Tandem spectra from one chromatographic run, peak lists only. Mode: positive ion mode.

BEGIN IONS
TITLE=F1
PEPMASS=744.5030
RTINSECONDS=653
725.8340 999
725.5006 903
744.5035 616
726.1667 439
726.5043 295
742.8527 189
87.0449 143
742.5132 125
81.0311 113
740.8362 70
445.2712 69
676.6038 57
365.1419 56
117.0941 52
315.2102 48
725.6761 45
742.6815 45
289.2053 44
726.1149 43
726.2267 43
741.4929 43
157.1255 42
496.3362 42
228.9481 41
724.8140 41
END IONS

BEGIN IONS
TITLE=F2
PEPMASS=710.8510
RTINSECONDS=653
365.1352 999
366.1421 301
707.4915 154
99.0807 137
108.0845 131
233.1760 120
337.1074 113
707.1573 109
708.4977 89
175.1322 81
707.4405 75
679.4534 71
81.0319 70
186.1242 68
215.1412 67
447.2903 61
117.0928 60
101.0944 55
706.7954 50
215.1617 48
338.1133 48
309.2195 46
273.1856 43
707.9843 42
176.1362 39
196.1356 39
211.1023 39
695.1403 39
630.4540 38
564.3624 35
342.9235 34
582.4002 34
204.1430 33
END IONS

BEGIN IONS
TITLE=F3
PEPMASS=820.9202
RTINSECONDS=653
820.9125 999
389.2475 800
818.2244 781
447.2910 695
818.5921 629
615.5773 589
726.1718 582
725.8291 569
725.4884 543
87.0427 510
496.3266 470
817.0688 457
313.1925 404
817.2297 397
554.3751 364
81.0342 357
390.2655 357
819.2789 357
819.2355 331
365.1370 304
506.3393 304
584.3589 291
749.7819 291
291.2142 285
99.0824 278
798.5585 278
817.6917 278
563.3664 271
783.2062 271
337.1018 265
740.7551 265
405.7695 258
616.5749 258
525.8559 252
END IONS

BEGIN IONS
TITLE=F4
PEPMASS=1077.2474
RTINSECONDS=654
1077.2499 999
1074.7690 130
1075.2733 106
1074.2732 92
737.4980 19
679.4601 17
969.6658 15
854.5845 14
621.4237 13
795.5482 12
853.5775 11
157.1011 11
1073.7915 10
1073.2494 10
911.6285 10
563.3770 9
738.5070 8
1074.9163 8
447.2918 7
1073.7354 7
371.2429 7
725.4933 7
725.8377 7
117.0897 7
680.4544 6
970.6928 6
912.6274 6
1074.5903 6
796.5377 6
1028.7136 5
186.1248 5
1075.6381 5
END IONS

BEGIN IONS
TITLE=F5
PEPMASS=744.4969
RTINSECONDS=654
725.8309 999
725.4967 908
744.5016 890
726.1593 682
726.4986 288
742.5084 174
742.8510 174
87.0433 163
742.5422 143
337.1005 94
741.1616 78
258.1620 69
726.8315 58
725.0833 57
327.1962 56
680.4573 56
737.5089 51
742.2675 51
366.1318 50
741.7977 48
505.3182 47
551.6992 47
338.1061 46
725.1475 45
233.1716 44
447.2896 44
END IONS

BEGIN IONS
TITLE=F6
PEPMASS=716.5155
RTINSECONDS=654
117.0900 999
389.2489 682
496.3293 639
467.3070 623
438.2881 619
447.2932 607
380.2468 534
505.3389 492
563.3720 441
267.1762 437
81.0301 410
621.4204 410
99.0801 401
409.2664 390
438.7881 380
467.8109 373
87.0436 299
175.1336 297
679.4603 294
247.8272 287
525.8539 278
273.1807 276
157.1221 270
305.8732 261
306.2063 254
186.1200 241
248.1625 236
337.0966 234
244.1629 222
525.3497 222
409.7690 220
286.8600 219
215.1455 213
583.8855 210
554.3640 201
496.8273 200
END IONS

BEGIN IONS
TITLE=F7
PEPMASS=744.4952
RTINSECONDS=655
744.5001 999
725.8343 889
725.4971 732
726.1620 588
742.8488 282
742.5148 240
726.5039 176
87.0447 129
741.4974 64
186.1192 63
561.3560 53
726.8278 45
258.1672 44
337.1031 42
724.8157 41
725.9100 40
157.1246 39
725.4222 38
81.0313 36
741.8470 36
676.6403 33
264.1870 33
706.1644 33
621.4065 31
533.3262 30
725.7155 30
741.2239 30
END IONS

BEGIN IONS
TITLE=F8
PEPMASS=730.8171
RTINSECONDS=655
726.8344 999
727.1721 821
727.4789 593
726.5031 306
727.9686 224
728.4945 217
730.8165 211
728.9881 158
726.1674 146
727.8400 135
686.4341 114
727.1074 111
725.8389 94
725.4938 88
87.0425 81
679.4484 72
727.7702 72
729.1666 70
728.8540 69
698.9568 60
707.4942 55
505.3373 54
175.1330 53
728.1691 53
687.4359 52
END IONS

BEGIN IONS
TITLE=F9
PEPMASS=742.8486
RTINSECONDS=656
725.4986 999
725.8329 598
742.8486 410
87.0436 216
739.0239 139
726.1746 130
739.2896 110
200.1237 100
739.4904 86
337.1102 82
621.4209 77
101.0975 70
740.0085 68
445.2792 66
640.4153 66
293.2086 65
739.2217 64
721.5224 62
345.2240 61
714.0248 61
END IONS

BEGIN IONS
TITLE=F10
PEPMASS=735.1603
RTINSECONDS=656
735.1602 999
731.4873 274
733.4927 206
731.1607 201
731.8216 177
295.8513 129
689.4495 120
438.2741 105
670.6115 101
732.5081 98
732.1511 86
671.6233 76
700.4988 72
87.0442 70
603.4221 68
631.3903 66
305.8649 64
732.7964 62
496.3346 61
117.0891 60
164.9163 58
227.1382 57
408.2673 57
733.1926 57
417.2755 56
732.0067 53
498.5915 52
397.2623 50
END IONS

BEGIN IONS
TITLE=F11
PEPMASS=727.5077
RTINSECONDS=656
725.8330 999
725.4981 773
724.1821 38
724.5130 32
724.8506 20
723.8456 19
725.1750 18
447.2894 16
679.4622 15
467.3068 15
438.2874 15
621.4195 14
117.0906 13
505.3358 13
247.8288 12
563.3781 12
496.3306 11
727.5043 11
554.3728 11
END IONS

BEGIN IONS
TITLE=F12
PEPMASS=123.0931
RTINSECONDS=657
123.0919 999
103.9601 41
106.0614 18
END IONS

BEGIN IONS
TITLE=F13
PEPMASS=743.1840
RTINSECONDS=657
725.4954 999
725.8276 780
726.1703 410
87.0446 247
743.1829 217
741.4967 200
258.1659 131
233.1750 127
101.0973 125
726.5195 116
740.0197 110
503.3246 105
740.8499 99
229.1226 93
559.3822 81
305.2016 80
203.1270 77
287.1776 77
343.8961 77
724.8290 74
677.6233 72
END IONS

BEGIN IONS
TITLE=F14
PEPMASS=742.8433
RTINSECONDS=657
725.4957 999
725.8337 514
742.8414 503
87.0435 251
726.1590 213
741.1980 210
739.5096 189
203.1243 165
671.6200 149
487.3171 143
725.7716 140
740.8495 138
738.9983 134
417.2521 105
379.2445 87
726.4836 87
200.1185 86
597.3902 86
457.3165 84
157.1255 83
229.1407 81
737.5007 81
445.2744 78
END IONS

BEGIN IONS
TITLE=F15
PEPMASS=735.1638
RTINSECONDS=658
735.1666 999
733.5084 348
87.0443 202
731.8222 183
731.4823 172
732.0292 126
389.2486 121
732.4849 111
733.5859 104
226.9474 102
732.1599 101
584.3840 99
467.8099 97
733.6265 94
101.0934 91
466.3160 91
706.4827 91
342.9123 84
731.1700 84
295.8547 82
453.3012 77
564.3774 73
731.1409 73
215.1377 72
380.2515 68
82.0763 65
337.0964 65
END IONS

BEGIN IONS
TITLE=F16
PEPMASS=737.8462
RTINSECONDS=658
735.1683 999
734.8250 837
735.4868 726
735.8405 161
670.6061 139
736.1706 135
87.0451 122
200.1200 121
734.4945 106
81.0312 101
690.4481 98
117.0892 85
337.1094 85
437.2784 83
175.1333 79
447.2973 69
735.3743 67
197.1152 63
311.1896 63
734.1659 63
735.3179 63
445.2735 62
734.6339 59
226.9469 57
336.7288 57
655.4371 57
684.4704 57
322.9771 56
631.3961 56
735.7196 56
723.9841 54
379.7353 53
END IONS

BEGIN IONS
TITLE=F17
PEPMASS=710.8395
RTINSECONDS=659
365.1353 999
366.1364 343
117.0907 188
175.1300 169
108.0854 110
707.4548 106
137.1056 103
99.0789 99
707.1537 96
195.8029 93
621.4246 90
708.4827 81
505.3329 79
367.1446 76
679.4519 76
226.9527 69
255.1591 58
447.2845 54
233.1411 53
259.8498 51
389.2485 49
233.1737 48
166.1297 47
371.2397 47
273.1767 44
291.2097 44
331.7316 43
215.1635 42
445.2584 42
709.2274 42
706.8159 40
328.8882 37
707.8301 37
708.9444 37
101.0962 34
157.1245 34
END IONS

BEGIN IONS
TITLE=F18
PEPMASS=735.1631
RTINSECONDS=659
735.1620 999
226.9481 207
733.4926 160
731.4954 145
733.1814 110
689.4381 105
117.0924 97
87.0448 95
731.8217 95
157.1039 88
203.1290 85
475.2820 81
561.3553 77
272.1771 59
677.4389 55
732.1683 55
458.8437 53
732.9502 53
699.6968 52
295.1777 48
722.9763 47
267.1823 46
661.3833 46
END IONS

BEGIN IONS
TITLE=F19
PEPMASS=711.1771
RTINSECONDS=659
365.1343 999
175.1307 390
366.1320 283
117.0882 256
505.3273 228
195.1469 215
99.0802 197
331.2061 191
644.5970 183
313.1961 172
563.3841 170
621.4180 168
337.1015 164
259.8446 158
166.1245 156
215.1456 152
273.1821 131
679.4601 129
298.8776 125
101.0959 121
206.1423 119
233.1705 119
427.2992 119
707.5036 119
108.0853 107
369.2637 107
389.2466 107
193.1427 101
338.1040 98
367.1458 96
360.2436 92
505.2682 90
358.7593 86
657.4796 86
115.0709 84
293.2033 78
END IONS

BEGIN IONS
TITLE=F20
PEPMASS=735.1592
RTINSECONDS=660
735.1637 999
733.5192 314
733.1651 178
226.9540 167
117.0905 160
731.4919 136
258.1709 119
689.4512 111
200.1195 106
732.5109 101
732.1558 98
87.0447 94
731.1570 94
313.1934 92
719.5068 92
81.0285 88
296.1882 88
365.1438 85
99.0791 81
158.9607 81
233.1805 79
447.3087 79
582.3979 76
372.2525 75
157.1232 73
475.2802 73
467.3177 70
273.1900 69
731.8268 67
732.7947 67
690.4585 66
271.1532 65
352.8895 63
481.4090 63
428.2715 62
END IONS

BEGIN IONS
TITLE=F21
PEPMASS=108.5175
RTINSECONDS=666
87.0051 999
96.0100 557
106.0174 66
86.0086 62
99.9522 58
90.9011 54
98.0151 52
95.0103 43
END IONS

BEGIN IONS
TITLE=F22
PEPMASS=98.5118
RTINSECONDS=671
96.0091 999
87.0039 962
97.0094 249
88.0038 70
86.0081 66
77.9990 64
90.9482 55
87.9864 33
95.0141 30
88.0262 28
78.9979 24
END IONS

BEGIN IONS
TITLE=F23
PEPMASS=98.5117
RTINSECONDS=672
87.0038 999
96.0086 665
97.0115 167
90.9463 81
95.0111 54
88.0073 37
96.0559 24
80.9724 18
91.9501 14
END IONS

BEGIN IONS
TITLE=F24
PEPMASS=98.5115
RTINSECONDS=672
87.0036 999
96.0091 693
97.0093 319
90.9473 144
86.0061 90
88.0045 84
77.9960 35
96.1338 29
74.9493 26
94.9296 26
89.9626 19
END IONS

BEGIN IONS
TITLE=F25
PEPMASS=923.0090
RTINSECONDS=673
923.0084 999
789.9890 527
677.9785 346
247.9308 159
321.9303 156
790.9966 156
565.9599 133
545.9565 95
453.9488 86
229.9265 79
245.9353 78
563.9664 75
657.9636 75
341.9308 67
451.9450 57
250.9160 54
299.9293 54
678.9783 47
248.9152 45
319.9266 42
454.9545 42
433.9450 41
265.9433 41
339.9361 40
227.9273 40
566.9619 38
769.9760 36
789.9198 36
586.9493 30
677.8977 30
808.0031 30
238.9571 29
259.9312 29
267.0105 29
212.9137 28
187.9443 27
END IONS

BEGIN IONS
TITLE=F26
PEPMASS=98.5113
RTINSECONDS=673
96.0091 999
87.0040 766
77.9988 187
97.0084 80
95.0139 76
90.9469 54
88.0010 43
82.9965 33
92.9454 31
91.0105 27
END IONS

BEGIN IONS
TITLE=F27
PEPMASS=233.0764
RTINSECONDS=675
233.0796 999
211.9389 511
188.9225 280
193.9283 190
105.0308 170
209.9460 162
210.9263 149
218.0630 134
170.9115 131
131.9718 108
186.9265 108
180.9113 105
187.9255 100
153.9861 95
221.9156 87
81.0345 85
209.0657 85
200.0534 82
229.9441 82
179.9153 80
102.9423 72
85.0271 69
107.0435 69
103.0378 64
142.0898 62
179.1374 62
172.9610 56
227.9619 54
164.9753 49
184.9313 49
215.0200 49
END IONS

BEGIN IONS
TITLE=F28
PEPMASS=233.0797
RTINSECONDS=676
211.9397 999
105.0349 377
193.9313 377
188.9256 360
170.9130 353
229.9502 206
189.1507 133
210.9367 133
168.9201 112
228.9567 112
148.9817 108
209.9368 105
212.9384 105
167.9444 101
189.0364 101
190.0880 98
209.0655 98
205.0438 94
199.0420 91
158.9449 87
162.8969 84
215.0242 84
227.9823 84
229.0347 80
167.9667 77
171.9591 77
154.9417 73
226.8988 73
169.9146 70
216.0245 70
152.8980 66
160.9784 66
197.0114 66
230.9963 66
118.9216 63
150.9862 59
END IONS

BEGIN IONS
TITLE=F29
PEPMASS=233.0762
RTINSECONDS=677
233.0795 999
211.9394 689
105.0328 358
209.9445 191
166.2109 131
209.0601 125
188.9156 113
206.9327 78
193.9241 74
113.9644 68
178.9700 64
218.0700 64
191.9418 60
77.0336 58
209.0355 58
123.1212 54
116.9725 52
170.9205 50
210.9393 50
167.9537 42
199.9302 42
205.0196 42
229.9578 40
187.9321 38
136.9335 34
210.0034 34
215.0209 34
END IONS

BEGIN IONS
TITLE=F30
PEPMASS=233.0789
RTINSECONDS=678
233.0809 999
211.9395 753
170.9114 388
105.0325 324
188.9222 253
179.0067 189
186.9350 159
215.0212 159
168.9179 149
193.9304 138
209.2540 128
162.9689 118
219.9370 111
207.9209 105
154.9051 88
201.1796 88
209.0712 88
209.9358 88
227.9556 88
197.0116 81
201.9266 81
151.0291 74
229.9452 74
167.9578 71
150.9868 67
180.8999 67
187.9638 67
228.9645 64
133.0169 61
179.9088 61
220.0283 61
191.9286 57
209.2309 57
118.9205 54
178.9100 54
END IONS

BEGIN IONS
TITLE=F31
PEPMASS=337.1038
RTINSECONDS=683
337.1036 999
330.8449 103
98.9819 31
312.8431 21
314.8865 20
268.8907 18
285.8930 16
311.0555 10
311.8305 10
323.6845 10
132.9679 9
294.0936 9
305.3774 8
335.1677 8
258.9193 8
204.8895 8
232.8764 7
116.9949 7
309.1271 7
321.8135 7
250.8826 7
105.0383 7
149.0566 7
269.9264 6
314.9617 6
151.0939 6
167.0408 6
195.8030 6
267.8794 6
269.0647 6
276.8730 6
313.8257 6
322.8311 6
236.0041 6
304.3263 6
265.8812 5
END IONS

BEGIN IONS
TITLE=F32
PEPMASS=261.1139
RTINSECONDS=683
261.1102 999
105.0377 151
229.2565 73
119.0499 64
156.9946 62
256.9426 53
119.0907 50
153.0929 50
180.0070 50
226.9449 50
198.8760 48
113.9632 44
158.0251 44
238.9332 37
END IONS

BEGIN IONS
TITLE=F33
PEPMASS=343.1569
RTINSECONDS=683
163.0749 999
105.0340 469
164.0780 137
318.9037 41
300.8889 39
321.9038 38
296.8630 33
95.0433 31
307.8742 31
340.8994 30
279.0539 29
283.0092 29
150.0645 28
331.8410 28
149.0553 27
258.9114 27
319.8890 26
341.2250 26
165.0013 25
268.8981 22
163.0419 22
256.9348 22
267.8835 22
293.0211 22
255.0244 21
315.3558 21
229.0793 20
266.8451 20
328.9146 20
178.0063 19
331.2134 19
164.9624 18
162.9309 17
256.8793 17
337.8269 17
312.8951 16
END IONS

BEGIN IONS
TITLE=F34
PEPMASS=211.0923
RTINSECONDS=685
149.0579 999
105.0324 606
150.0624 141
170.9111 62
188.9214 62
149.0020 51
193.9270 40
136.8863 34
162.8993 34
168.9483 34
205.9246 33
106.0373 31
195.1048 31
131.9804 30
211.0915 25
177.9322 24
186.9332 24
87.0421 23
123.9849 22
145.0104 21
END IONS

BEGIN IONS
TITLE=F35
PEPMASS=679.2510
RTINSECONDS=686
365.1353 999
337.1070 312
366.1385 160
562.1404 98
338.1057 95
337.1734 90
149.0667 84
365.1780 79
596.6135 79
420.7832 76
594.6946 73
542.2963 71
640.4753 71
478.6757 68
499.7482 68
659.6496 68
384.7675 65
504.2299 65
455.7061 62
584.6516 60
650.4754 60
198.8840 57
562.6959 57
570.9450 57
610.7382 57
617.1840 54
233.1201 52
365.0968 52
395.8070 52
558.1833 49
562.2765 49
340.1158 46
613.7919 46
650.6404 46
444.6987 43
522.7300 43
END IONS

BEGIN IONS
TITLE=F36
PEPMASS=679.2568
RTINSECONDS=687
365.1341 999
338.1106 310
105.0341 161
337.1075 140
650.9065 127
339.1021 112
366.1363 112
574.6046 99
314.8764 90
494.2227 84
336.0154 74
558.6461 74
367.1339 71
420.9129 68
504.7242 68
538.7768 68
453.6715 65
503.7502 65
588.1517 62
665.6862 62
337.0388 59
337.0826 59
364.8910 59
438.6560 59
609.8733 56
662.7189 56
224.8289 53
438.8988 53
467.1669 53
592.9462 53
627.7047 53
480.8200 50
648.7010 50
END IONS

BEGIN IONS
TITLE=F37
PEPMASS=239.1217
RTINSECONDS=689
163.0762 999
105.0329 610
164.0782 431
188.9188 209
193.9276 174
233.9146 147
234.9321 120
216.9081 114
229.9471 111
83.0879 108
195.0489 99
198.8902 99
177.1291 96
182.0964 93
211.9457 93
223.1295 87
123.0393 81
149.0497 78
189.9402 75
211.9096 75
216.9610 75
197.9257 72
225.9853 69
99.0436 66
205.9270 66
136.0794 63
192.9735 60
135.9019 57
163.0460 57
170.9172 57
215.9375 57
215.8780 51
END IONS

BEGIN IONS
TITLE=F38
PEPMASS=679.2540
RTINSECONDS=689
365.1356 999
337.1047 767
366.1387 332
456.3225 129
495.5287 113
508.4532 110
337.1921 106
367.8745 100
521.9221 100
614.7683 100
385.9603 93
411.8615 93
366.0948 86
369.9359 83
531.7720 83
600.6545 83
367.1539 80
594.7128 80
620.3091 80
634.8691 80
533.7129 73
634.6379 73
636.8683 73
599.1507 70
641.6732 70
507.7686 66
573.6941 66
340.1136 63
468.7540 60
509.8703 60
566.7927 60
338.0070 56
496.9581 56
603.9551 56
105.0321 53
504.9257 53
END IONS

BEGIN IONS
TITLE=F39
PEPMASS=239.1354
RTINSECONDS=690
163.0735 999
105.0332 777
188.9233 384
211.9425 232
164.0763 205
160.9383 128
215.9392 82
180.9342 70
98.9805 68
150.9830 68
233.9253 68
203.9087 63
173.0655 58
197.9247 58
205.9295 58
234.9355 55
239.1324 51
106.0361 48
186.0101 48
210.9442 48
216.9179 48
91.0526 46
217.9164 46
117.0910 41
214.9719 39
215.9088 39
END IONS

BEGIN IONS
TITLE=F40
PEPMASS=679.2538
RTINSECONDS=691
365.1324 999
337.1049 288
366.1391 147
338.1121 117
367.1501 66
163.0780 44
468.0190 39
535.2906 39
444.7715 38
163.0480 37
404.8253 37
324.8564 32
626.7781 32
534.1825 31
623.4149 31
354.7302 28
478.8054 28
639.5794 28
488.9648 27
581.6367 27
365.0802 26
497.5569 26
643.1355 26
651.4833 26
675.9415 26
105.0324 25
243.0981 25
338.8850 25
497.7450 25
596.6921 25
635.6779 25
327.9564 23
423.9182 23
431.9506 23
573.7557 23
618.7498 23
END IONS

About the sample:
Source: Homo sapiens
Acquired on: maXis
This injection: material: feces
Data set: Danone fermentation study
Keywords: fecal, fermentation, fermented foods
Accession: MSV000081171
